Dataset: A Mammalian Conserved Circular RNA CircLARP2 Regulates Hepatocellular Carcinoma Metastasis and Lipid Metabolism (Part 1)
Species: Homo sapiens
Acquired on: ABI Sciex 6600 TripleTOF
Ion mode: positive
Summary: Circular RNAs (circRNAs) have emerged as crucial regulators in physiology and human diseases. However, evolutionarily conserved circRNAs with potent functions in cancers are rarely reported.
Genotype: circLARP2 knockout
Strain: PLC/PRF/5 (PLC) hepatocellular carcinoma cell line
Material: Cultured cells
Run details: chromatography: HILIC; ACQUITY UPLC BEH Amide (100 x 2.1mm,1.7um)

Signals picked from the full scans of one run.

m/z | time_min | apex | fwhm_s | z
1050.9194 | 18.33 | 3.1e6 | 4 | 1
603.5686 | 18.33 | 2.6e6 | 3 | -
786.5986 | 18.33 | 2.5e6 | 33 | -
591.5338 | 18.35 | 7.1e6 | 6 | 1
1024.9042 | 18.35 | 4.9e6 | 5 | 1
857.7915 | 18.35 | 4.5e6 | 5 | 1
1064.9552 | 18.35 | 4.4e6 | 9 | 1
999.8917 | 18.35 | 2.9e6 | 5 | -
524.4745 | 18.35 | 2.3e6 | 6 | -
1091.9752 | 18.35 | 2.3e6 | 4 | -
992.9510 | 18.35 | 1.7e6 | 4 | -
1005.8805 | 18.36 | 9.4e6 | 4 | 1
685.6117 | 18.36 | 7.3e6 | 11 | 1
617.5504 | 18.36 | 3.1e6 | 7 | 1
947.8380 | 18.36 | 2.8e6 | 4 | -
1020.9270 | 18.36 | 2.4e6 | 7 | -
701.6432 | 18.37 | 1.3e7 | 5 | 1
1028.9535 | 18.37 | 1.2e7 | 6 | 1
979.8648 | 18.37 | 1.2e7 | 6 | 1
1026.9420 | 18.37 | 8.7e6 | 6 | 1
1488.3440 | 18.37 | 3.2e6 | 4 | 1
771.6403 | 18.37 | 2.2e6 | 5 | -
1212.9865 | 18.37 | 2.1e6 | 5 | -
671.5744 | 18.37 | 2.1e6 | 3 | -
1483.3886 | 18.37 | 1.1e7 | 4 | 1
995.8379 | 18.37 | 2.3e6 | 4 | -
647.5964 | 18.37 | 2.2e6 | 3 | -
221.2259 | 18.37 | 1.7e6 | 6 | -
1462.3250 | 18.38 | 6.4e6 | 5 | 1
733.6846 | 18.38 | 5.9e6 | 4 | 1
779.7447 | 18.38 | 2.3e6 | 4 | -
822.7532 | 18.38 | 2.0e6 | 64 | 1
675.6281 | 18.40 | 1.8e7 | 6 | 1
257.2258 | 18.40 | 1.3e7 | 5 | 1
1102.0282 | 18.40 | 1.0e7 | 4 | 1
287.2727 | 18.40 | 1.0e7 | 5 | 1
229.1946 | 18.40 | 8.0e6 | 5 | 1
273.2571 | 18.40 | 7.1e6 | 5 | -
247.2415 | 18.40 | 7.1e6 | 4 | 1
203.1791 | 18.40 | 6.3e6 | 5 | 1
671.6322 | 18.40 | 4.8e6 | 5 | 1
954.8507 | 18.40 | 4.0e6 | 4 | 1
261.2572 | 18.40 | 3.8e6 | 5 | -
707.6682 | 18.40 | 3.8e6 | 5 | 1
563.5026 | 18.40 | 3.2e6 | 7 | 1
1414.3296 | 18.40 | 3.0e6 | 3 | 1
255.2102 | 18.40 | 2.3e6 | 6 | -
1018.9139 | 18.40 | 2.3e6 | 4 | -
205.1946 | 18.40 | 2.0e6 | 5 | -
745.6249 | 18.40 | 1.8e6 | 6 | -
509.4918 | 18.40 | 1.6e6 | 5 | -
1021.9313 | 18.40 | 1.5e6 | 4 | -
1076.0126 | 18.41 | 2.2e7 | 5 | 1
922.8745 | 18.41 | 1.6e7 | 4 | 1
243.2103 | 18.41 | 1.4e7 | 5 | 1
923.8382 | 18.41 | 1.2e7 | 5 | 1
259.2415 | 18.41 | 1.2e7 | 5 | 1
215.1790 | 18.41 | 1.1e7 | 5 | 1
1436.3092 | 18.41 | 8.6e6 | 5 | 1
201.1634 | 18.41 | 6.8e6 | 5 | 1
972.9305 | 18.41 | 6.0e6 | 5 | 1
233.2258 | 18.41 | 5.9e6 | 5 | 1
781.6819 | 18.41 | 5.9e6 | 5 | 1
313.2881 | 18.41 | 4.9e6 | 5 | 1
219.2102 | 18.41 | 4.4e6 | 5 | -
217.1947 | 18.41 | 4.2e6 | 6 | 1
245.2258 | 18.41 | 2.8e6 | 5 | -
299.2726 | 18.41 | 2.7e6 | 6 | 1
285.2570 | 18.41 | 2.6e6 | 5 | -
1283.0657 | 18.41 | 2.2e6 | 4 | 1
327.3039 | 18.41 | 2.1e6 | 5 | -
737.6948 | 18.41 | 2.0e6 | 5 | -
282.2784 | 18.41 | 2.0e6 | 27 | -
673.6140 | 18.41 | 1.9e6 | 8 | 1
301.2883 | 18.41 | 1.8e6 | 11 | -
271.2415 | 18.41 | 1.6e6 | 6 | -
776.7264 | 18.42 | 1.4e7 | 4 | 1
901.8560 | 18.42 | 7.5e6 | 6 | 1
673.6470 | 18.42 | 3.5e6 | 5 | 1
537.5232 | 18.43 | 2.6e7 | 6 | 1
1405.3413 | 18.43 | 1.5e7 | 4 | 1
875.8405 | 18.43 | 1.5e7 | 5 | 1
970.9156 | 18.43 | 3.8e6 | 15 | 1
802.7415 | 18.43 | 3.2e6 | 5 | 1
927.8720 | 18.43 | 2.9e6 | 5 | 1
1655.5352 | 18.43 | 2.4e6 | 3 | 1
914.8013 | 18.43 | 1.9e6 | 5 | -
977.9682 | 18.43 | 1.7e6 | 3 | -
561.5234 | 18.43 | 1.5e6 | 5 | -
871.8068 | 18.44 | 1.4e7 | 4 | 1
849.8255 | 18.44 | 6.3e6 | 5 | 1
677.6192 | 18.44 | 4.0e6 | 7 | 1
833.7125 | 18.44 | 2.8e6 | 4 | 1
1410.2951 | 18.44 | 2.7e6 | 5 | 1
698.6798 | 18.44 | 2.7e6 | 4 | 1
950.8808 | 18.45 | 1.4e7 | 3 | -
367.3351 | 18.45 | 1.3e7 | 9 | 1
953.8282 | 18.45 | 1.2e7 | 4 | 1
828.7580 | 18.45 | 8.7e6 | 5 | 1
1630.5209 | 18.45 | 3.4e6 | 3 | 1
1379.3265 | 18.45 | 2.3e6 | 4 | 1
887.7827 | 18.45 | 1.7e6 | 3 | -
621.5600 | 18.46 | 5.0e6 | 5 | -
741.6738 | 18.46 | 2.7e6 | 7 | 1
732.5538 | 18.46 | 1.7e6 | 7 | -
687.6273 | 18.48 | 2.4e7 | 7 | 1
383.3664 | 18.48 | 9.6e6 | 7 | 1
927.8117 | 18.48 | 8.6e6 | 4 | 1
675.6035 | 18.48 | 5.2e6 | 5 | 1
1035.8713 | 18.48 | 4.7e6 | 5 | 1
1099.0362 | 18.48 | 4.2e6 | 5 | 1
1067.9730 | 18.48 | 3.3e6 | 8 | -
1085.0188 | 18.48 | 3.1e6 | 6 | 1
997.9286 | 18.48 | 2.1e6 | 10 | -
661.6119 | 18.49 | 2.0e7 | 12 | 1
1073.0186 | 18.49 | 1.2e7 | 5 | 1
1009.8539 | 18.49 | 1.1e7 | 6 | 1
1059.0022 | 18.49 | 8.9e6 | 7 | 1
854.7734 | 18.49 | 5.9e6 | 5 | 1
1045.9118 | 18.49 | 3.5e6 | 6 | 1
958.9158 | 18.49 | 2.9e6 | 5 | 1
761.5869 | 18.49 | 2.0e6 | 53 | -
764.7264 | 18.49 | 1.8e6 | 7 | -
1032.9830 | 18.50 | 7.2e6 | 8 | 1
659.6315 | 18.50 | 2.4e6 | 7 | 1
1026.9239 | 18.50 | 2.2e6 | 7 | -
896.8393 | 18.50 | 1.7e6 | 5 | -
1047.0012 | 18.51 | 8.3e6 | 5 | 1
983.8382 | 18.51 | 7.1e6 | 6 | 1
552.5060 | 18.51 | 6.9e6 | 6 | 1
381.3506 | 18.51 | 6.4e6 | 6 | 1
932.9030 | 18.51 | 5.2e6 | 5 | 1
1066.9728 | 18.51 | 4.4e6 | 9 | -
636.6001 | 18.51 | 1.7e6 | 12 | -
941.8496 | 18.52 | 1.2e7 | 5 | 1
633.6168 | 18.52 | 1.1e7 | 5 | 1
906.8852 | 18.52 | 8.8e6 | 6 | 1
1241.0195 | 18.52 | 4.1e6 | 4 | 1
880.8691 | 18.52 | 3.7e6 | 6 | 1
1020.9809 | 18.52 | 2.7e6 | 5 | 1
738.7099 | 18.52 | 2.4e6 | 5 | -
957.8226 | 18.52 | 1.8e6 | 4 | 1
1052.9372 | 18.52 | 1.7e6 | 7 | -
629.5496 | 18.52 | 1.6e6 | 10 | -
607.6006 | 18.54 | 7.0e6 | 6 | 1
743.6653 | 18.54 | 5.7e6 | 4 | 1
911.8390 | 18.54 | 3.3e6 | 7 | 1
769.6804 | 18.54 | 2.2e6 | 8 | -
770.6852 | 18.54 | 2.1e6 | 5 | -
1028.9563 | 18.55 | 2.6e7 | 6 | 1
729.6761 | 18.55 | 2.5e6 | 5 | 1
637.5906 | 18.55 | 2.1e6 | 6 | 1
1056.9854 | 18.56 | 4.3e6 | 6 | 1
1033.9121 | 18.56 | 3.1e6 | 5 | 1
848.7685 | 18.56 | 3.1e6 | 64 | -
1054.9735 | 18.56 | 3.0e6 | 7 | 1
923.8379 | 18.56 | 2.3e6 | 3 | -
701.6434 | 18.56 | 1.7e6 | 8 | 1
1007.8960 | 18.58 | 1.0e7 | 5 | 1
974.9459 | 18.58 | 9.6e6 | 5 | 1
981.8805 | 18.58 | 9.2e6 | 5 | 1
1023.8697 | 18.58 | 2.3e6 | 4 | 1
1022.9455 | 18.58 | 2.0e6 | 7 | 1
699.6630 | 18.58 | 1.6e6 | 7 | 1
563.5387 | 18.59 | 1.9e7 | 6 | 1
703.6592 | 18.59 | 1.6e7 | 5 | 1
972.9305 | 18.59 | 1.2e7 | 6 | 1
951.8682 | 18.59 | 9.7e6 | 4 | 1
677.6448 | 18.59 | 8.1e6 | 4 | 1
591.5339 | 18.59 | 4.1e6 | 7 | 1
617.5494 | 18.59 | 2.8e6 | 5 | -
1000.9626 | 18.59 | 2.4e6 | 4 | -
675.6274 | 18.59 | 2.3e6 | 5 | 1
1286.0049 | 18.59 | 1.9e6 | 7 | 1
997.8564 | 18.59 | 1.8e6 | 4 | 1
701.6782 | 18.59 | 1.7e6 | 5 | -
565.5177 | 18.59 | 1.7e6 | 11 | -
950.9073 | 18.60 | 2.0e7 | 5 | 1
537.5232 | 18.60 | 2.0e7 | 6 | 1
925.8532 | 18.60 | 1.3e7 | 5 | 1
1518.3861 | 18.60 | 4.3e6 | 4 | 1
1539.4512 | 18.60 | 4.1e6 | 4 | 1
929.8870 | 18.60 | 4.0e6 | 6 | 1
338.3411 | 18.60 | 4.0e6 | 166 | -
998.9471 | 18.60 | 1.9e6 | 14 | -
903.8721 | 18.61 | 7.8e6 | 5 | 1
566.5577 | 18.61 | 5.4e6 | 6 | -
761.7161 | 18.61 | 4.3e6 | 7 | 1
806.7731 | 18.61 | 3.4e6 | 5 | 1
535.5076 | 18.61 | 3.0e6 | 7 | 1
1130.0595 | 18.63 | 6.6e6 | 4 | 1
1264.0248 | 18.63 | 2.4e6 | 5 | 1
896.6829 | 18.63 | 1.9e6 | 3 | -
1497.4099 | 18.63 | 1.9e6 | 4 | -
895.6800 | 18.63 | 1.8e6 | 5 | -
509.4921 | 18.63 | 1.7e6 | 6 | -
243.2103 | 18.64 | 2.0e7 | 5 | 1
215.1790 | 18.64 | 1.6e7 | 5 | 1
287.2726 | 18.64 | 1.5e7 | 5 | 1
894.8829 | 18.64 | 1.4e7 | 5 | 1
229.1946 | 18.64 | 1.1e7 | 5 | 1
201.1634 | 18.64 | 1.1e7 | 5 | 1
1071.0000 | 18.64 | 9.6e6 | 6 | 1
247.2415 | 18.64 | 8.7e6 | 5 | -
203.1791 | 18.64 | 8.6e6 | 6 | 1
1470.3934 | 18.64 | 7.9e6 | 4 | 1
233.2258 | 18.64 | 7.8e6 | 5 | 1
735.7000 | 18.64 | 7.4e6 | 5 | -
313.2881 | 18.64 | 6.8e6 | 5 | 1
743.6897 | 18.64 | 6.2e6 | 6 | 1
219.2102 | 18.64 | 6.1e6 | 5 | -
736.7036 | 18.64 | 5.8e6 | 5 | -
1047.9277 | 18.64 | 4.6e6 | 7 | 1
299.2727 | 18.64 | 4.0e6 | 5 | 1
205.1946 | 18.64 | 3.9e6 | 5 | -
1309.0797 | 18.64 | 3.7e6 | 6 | 1
594.5896 | 18.64 | 3.4e6 | 6 | -
255.2101 | 18.64 | 3.3e6 | 6 | -
899.8377 | 18.64 | 3.2e6 | 4 | 1
737.6960 | 18.64 | 3.0e6 | 6 | 1
221.2258 | 18.64 | 2.7e6 | 4 | -
235.2414 | 18.64 | 2.4e6 | 5 | -
1365.1442 | 18.64 | 2.4e6 | 5 | 1
271.2414 | 18.64 | 2.3e6 | 6 | -
877.8558 | 18.64 | 2.3e6 | 4 | 1
207.2102 | 18.64 | 2.1e6 | 5 | -
1351.1287 | 18.64 | 1.8e6 | 3 | 1
220.2135 | 18.64 | 1.7e6 | 4 | -
705.6534 | 18.64 | 1.5e6 | 4 | -
677.6201 | 18.65 | 2.2e7 | 4 | 1
257.2258 | 18.65 | 1.7e7 | 5 | 1
259.2415 | 18.65 | 1.4e7 | 5 | 1
1068.9873 | 18.65 | 1.0e7 | 6 | 1
1492.3701 | 18.65 | 9.7e6 | 7 | 1
367.3352 | 18.65 | 9.7e6 | 7 | 1
273.2570 | 18.65 | 9.4e6 | 5 | 1
217.1946 | 18.65 | 5.4e6 | 5 | 1
261.2571 | 18.65 | 4.6e6 | 5 | 1
245.2259 | 18.65 | 3.9e6 | 5 | -
285.2567 | 18.65 | 3.6e6 | 5 | -
773.6555 | 18.65 | 3.0e6 | 6 | 1
327.3038 | 18.65 | 2.7e6 | 5 | 1
1712.6003 | 18.65 | 2.3e6 | 3 | -
231.2102 | 18.65 | 2.0e6 | 5 | -
632.5685 | 18.66 | 4.3e6 | 7 | -
687.6637 | 18.66 | 1.6e6 | 5 | 1
1461.4042 | 18.67 | 2.0e7 | 5 | 1
651.6056 | 18.67 | 1.4e7 | 6 | 1
623.5751 | 18.67 | 1.4e7 | 7 | 1
950.8871 | 18.67 | 1.1e7 | 4 | 1
1101.0500 | 18.67 | 4.4e6 | 6 | 1
1087.0328 | 18.67 | 4.0e6 | 5 | 1
1061.0176 | 18.67 | 3.5e6 | 7 | 1
595.5438 | 18.67 | 1.8e6 | 4 | -
1021.9123 | 18.69 | 1.6e7 | 6 | 1
1075.0346 | 18.69 | 6.1e6 | 5 | 1
960.9368 | 18.69 | 3.6e6 | 6 | 1
726.7105 | 18.69 | 2.8e6 | 6 | -
727.7139 | 18.69 | 2.1e6 | 4 | -
995.8961 | 18.70 | 2.2e7 | 5 | 1
1037.8851 | 18.70 | 3.8e6 | 6 | 1
1466.3565 | 18.70 | 3.1e6 | 4 | 1
955.8444 | 18.70 | 2.6e6 | 6 | 1
1435.3875 | 18.70 | 2.4e6 | 3 | 1
924.8724 | 18.70 | 1.7e6 | 8 | -
969.8804 | 18.71 | 6.9e6 | 4 | 1
661.6482 | 18.71 | 6.3e6 | 6 | 1
1501.4364 | 18.71 | 6.0e6 | 5 | 1
934.9171 | 18.71 | 5.7e6 | 6 | 1
301.2883 | 18.71 | 5.0e6 | 5 | 1
1475.4193 | 18.71 | 3.9e6 | 4 | 1
1011.8694 | 18.71 | 3.7e6 | 5 | 1
908.8992 | 18.71 | 2.3e6 | 5 | 1
1506.3900 | 18.71 | 2.1e6 | 4 | 1
792.7582 | 18.71 | 2.0e6 | 5 | 1
1049.0159 | 18.71 | 1.9e6 | 4 | 1
1528.4541 | 18.71 | 1.9e6 | 4 | -
999.9462 | 18.71 | 1.8e6 | 8 | -
1034.9968 | 18.71 | 1.7e6 | 11 | -
381.3507 | 18.73 | 1.5e7 | 5 | 1
1056.9887 | 18.73 | 5.7e6 | 6 | 1
797.7118 | 18.73 | 5.1e6 | 4 | 1
635.6323 | 18.73 | 4.7e6 | 5 | 1
1118.0597 | 18.73 | 2.5e6 | 5 | 1
794.7721 | 18.73 | 2.0e6 | 4 | 1
939.8700 | 18.73 | 2.0e6 | 5 | 1
1480.3733 | 18.73 | 1.9e6 | 3 | 1
749.7152 | 18.73 | 1.8e6 | 3 | -
771.6969 | 18.74 | 1.6e7 | 5 | 1
766.7419 | 18.74 | 7.9e6 | 5 | 1
1516.4547 | 18.74 | 4.4e6 | 4 | -
1004.9552 | 18.76 | 2.6e7 | 5 | 1
1030.9714 | 18.76 | 2.2e7 | 6 | 1
701.6791 | 18.76 | 9.5e6 | 5 | 1
1000.9615 | 18.76 | 4.6e6 | 6 | 1
1035.9269 | 18.76 | 2.7e6 | 5 | 1
1009.9101 | 18.76 | 2.6e6 | 5 | 1
1520.4060 | 18.76 | 2.5e6 | 4 | 1
705.6770 | 18.76 | 1.9e6 | 5 | 1
731.6933 | 18.76 | 1.8e6 | 4 | -
974.9457 | 18.77 | 1.8e7 | 6 | 1
978.9376 | 18.77 | 7.5e6 | 6 | 1
979.8997 | 18.77 | 4.9e6 | 5 | 1
1002.9788 | 18.77 | 4.5e6 | 6 | 1
957.9188 | 18.77 | 2.0e6 | 6 | 1
953.8851 | 18.79 | 1.5e7 | 4 | 1
565.5547 | 18.79 | 8.3e6 | 6 | 1
1071.0030 | 18.80 | 2.4e7 | 6 | 1
537.5232 | 18.80 | 1.7e7 | 6 | 1
563.5388 | 18.80 | 1.6e7 | 6 | 1
976.9591 | 18.80 | 1.3e7 | 5 | 1
663.6278 | 18.80 | 1.0e7 | 13 | 1
931.9039 | 18.80 | 4.7e6 | 5 | 1
1099.0313 | 18.80 | 3.9e6 | 5 | 1
1263.1849 | 18.80 | 3.7e6 | 4 | 1
1097.0195 | 18.80 | 3.4e6 | 5 | 1
1075.9594 | 18.80 | 2.8e6 | 5 | 1
969.8601 | 18.80 | 2.0e6 | 3 | 1
922.9143 | 18.82 | 1.8e7 | 5 | 1
927.8695 | 18.82 | 7.5e6 | 4 | 1
705.6516 | 18.82 | 5.7e6 | 4 | 1
1049.9433 | 18.82 | 5.6e6 | 5 | 1
905.8880 | 18.82 | 2.9e6 | 4 | 1
1504.4522 | 18.82 | 2.3e6 | 10 | -
1529.4671 | 18.82 | 2.1e6 | 4 | 1
811.7264 | 18.82 | 1.5e6 | 6 | -
649.5909 | 18.83 | 1.3e7 | 7 | 1
677.6197 | 18.83 | 3.4e6 | 5 | -
733.6839 | 18.83 | 2.0e6 | 5 | -
1548.4345 | 18.84 | 7.8e6 | 4 | 1
745.7055 | 18.84 | 5.9e6 | 5 | 1
621.5594 | 18.84 | 2.7e6 | 6 | 1
679.6363 | 18.84 | 2.0e6 | 6 | 1
806.7730 | 18.84 | 1.8e6 | 7 | 1
1132.0752 | 18.86 | 1.5e7 | 6 | 1
808.7885 | 18.86 | 6.8e6 | 6 | 1
623.5749 | 18.86 | 6.0e6 | 7 | 1
719.6895 | 18.86 | 5.8e6 | 5 | 1
1023.9271 | 18.86 | 5.2e6 | 6 | 1
978.9179 | 18.86 | 4.0e6 | 4 | 1
1526.4534 | 18.86 | 3.1e6 | 5 | 1
801.6866 | 18.86 | 2.6e6 | 6 | 1
992.9555 | 18.87 | 2.3e7 | 5 | 1
763.7309 | 18.87 | 5.1e6 | 5 | 1
247.2415 | 18.87 | 3.9e6 | 6 | -
689.6791 | 18.87 | 2.9e6 | 7 | 1
1085.0211 | 18.87 | 1.7e6 | 7 | 1
997.9108 | 18.87 | 1.7e6 | 4 | 1
243.2102 | 18.89 | 9.2e6 | 6 | 1
257.2258 | 18.89 | 8.7e6 | 6 | 1
215.1790 | 18.89 | 7.4e6 | 6 | 1
287.2726 | 18.89 | 7.2e6 | 7 | -
259.2415 | 18.89 | 6.8e6 | 6 | 1
1522.4177 | 18.89 | 6.2e6 | 4 | 1
229.1946 | 18.89 | 5.3e6 | 6 | 1
273.2570 | 18.89 | 4.8e6 | 6 | 1
201.1633 | 18.89 | 4.3e6 | 6 | 1
203.1791 | 18.89 | 4.0e6 | 6 | -
217.1946 | 18.89 | 3.7e6 | 7 | 1
1500.4381 | 18.89 | 3.4e6 | 4 | 1
233.2259 | 18.89 | 3.3e6 | 8 | -
962.9508 | 18.89 | 3.2e6 | 5 | 1
219.2102 | 18.89 | 2.8e6 | 7 | 1
261.2571 | 18.89 | 2.3e6 | 3 | -
1108.9984 | 18.89 | 1.8e6 | 7 | 1
285.2569 | 18.89 | 1.7e6 | 6 | -
205.1946 | 18.89 | 1.5e6 | 6 | -
754.7418 | 18.90 | 1.7e7 | 5 | 1
1059.0029 | 18.90 | 5.6e6 | 5 | 1
663.6636 | 18.90 | 5.0e6 | 4 | 1
737.6924 | 18.90 | 3.7e6 | 4 | 1
1474.4253 | 18.90 | 3.6e6 | 5 | 1
313.2881 | 18.90 | 3.5e6 | 6 | 1
1106.0596 | 18.90 | 3.0e6 | 5 | 1
245.2259 | 18.90 | 2.6e6 | 6 | 1
288.2759 | 18.90 | 2.5e6 | 6 | -
936.9316 | 18.90 | 2.4e6 | 6 | 1
759.6967 | 18.92 | 1.0e7 | 5 | 1
1496.4038 | 18.92 | 7.3e6 | 5 | 1
1032.9865 | 18.92 | 6.2e6 | 5 | 1
301.2883 | 18.92 | 4.3e6 | 5 | 1
799.7276 | 18.93 | 8.0e6 | 5 | 1
1531.4824 | 18.93 | 5.6e6 | 5 | 1
794.7733 | 18.93 | 3.9e6 | 6 | 1
1536.4357 | 18.93 | 2.7e6 | 5 | 1
1006.9676 | 18.93 | 2.1e6 | 6 | 1
1146.0908 | 18.93 | 1.9e6 | 5 | 1
1028.9917 | 18.93 | 1.7e6 | 6 | 1
703.6947 | 18.95 | 1.3e7 | 5 | 1
1099.0344 | 18.95 | 7.4e6 | 6 | 1
1002.9774 | 18.95 | 5.1e6 | 6 | 1
1505.4667 | 18.95 | 2.0e6 | 5 | 1
976.9613 | 18.96 | 1.3e7 | 6 | 1
981.9164 | 18.96 | 4.1e6 | 6 | 1
1004.9907 | 18.96 | 4.0e6 | 6 | 1
959.9348 | 18.96 | 1.6e6 | 6 | 1
677.6792 | 18.98 | 2.4e7 | 5 | 1
1073.0187 | 18.98 | 2.1e7 | 6 | 1
950.9457 | 18.98 | 1.3e7 | 5 | 1
1331.2482 | 18.98 | 1.1e7 | 5 | 1
